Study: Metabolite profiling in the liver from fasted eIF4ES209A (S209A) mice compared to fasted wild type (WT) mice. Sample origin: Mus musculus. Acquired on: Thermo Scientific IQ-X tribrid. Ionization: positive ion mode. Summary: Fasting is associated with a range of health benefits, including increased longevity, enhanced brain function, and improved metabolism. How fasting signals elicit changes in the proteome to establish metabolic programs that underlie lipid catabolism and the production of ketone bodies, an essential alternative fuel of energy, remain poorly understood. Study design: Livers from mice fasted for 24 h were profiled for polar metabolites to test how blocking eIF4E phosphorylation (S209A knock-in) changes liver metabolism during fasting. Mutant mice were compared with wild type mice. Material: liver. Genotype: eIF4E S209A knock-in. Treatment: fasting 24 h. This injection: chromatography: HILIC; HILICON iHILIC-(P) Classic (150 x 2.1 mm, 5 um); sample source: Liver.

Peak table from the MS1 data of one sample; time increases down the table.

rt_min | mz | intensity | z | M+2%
6.32 | 222.097 | 9.9e4 | - | -
6.32 | 255.091 | 9.6e4 | - | -
6.32 | 128.071 | 8.9e4 | - | -
6.32 | 172.133 | 7.1e4 | - | -
6.32 | 269.107 | 7.0e4 | - | -
6.32 | 150.055 | 6.8e4 | - | -
6.32 | 547.182 | 5.9e4 | - | -
6.32 | 109.076 | 5.7e4 | - | -
6.32 | 124.059 | 5.6e4 | - | -
6.32 | 182.190 | 5.2e4 | - | -
6.35 | 231.170 | 3.7e5 | - | -
6.35 | 147.044 | 1.9e5 | - | -
6.35 | 304.139 | 1.9e5 | - | -
6.35 | 72.790 | 1.6e5 | - | -
6.35 | 72.791 | 1.4e5 | - | -
6.35 | 119.049 | 1.4e5 | - | -
6.35 | 291.464 | 1.4e5 | - | -
6.35 | 274.111 | 1.3e5 | - | -
6.35 | 288.865 | 1.3e5 | - | -
6.35 | 156.077 | 1.2e5 | - | -
6.35 | 202.180 | 1.1e5 | - | -
6.35 | 274.129 | 1.1e5 | - | -
6.35 | 353.221 | 1.1e5 | - | -
6.35 | 298.096 | 1.0e5 | - | -
6.35 | 315.109 | 9.8e4 | - | -
6.35 | 129.066 | 9.3e4 | - | -
6.35 | 310.202 | 9.2e4 | - | -
6.35 | 231.086 | 8.5e4 | - | -
6.35 | 125.090 | 8.0e4 | - | -
6.35 | 158.154 | 7.6e4 | - | -
6.35 | 344.134 | 7.6e4 | - | -
6.35 | 212.165 | 7.4e4 | - | -
6.35 | 172.153 | 7.3e4 | - | -
6.35 | 279.094 | 6.7e4 | - | -
6.35 | 271.167 | 6.6e4 | - | -
6.35 | 183.078 | 6.2e4 | - | -
6.35 | 315.159 | 6.1e4 | - | -
6.35 | 167.082 | 5.2e4 | - | -
6.35 | 174.149 | 4.9e4 | - | -
6.35 | 111.092 | 4.7e4 | - | -
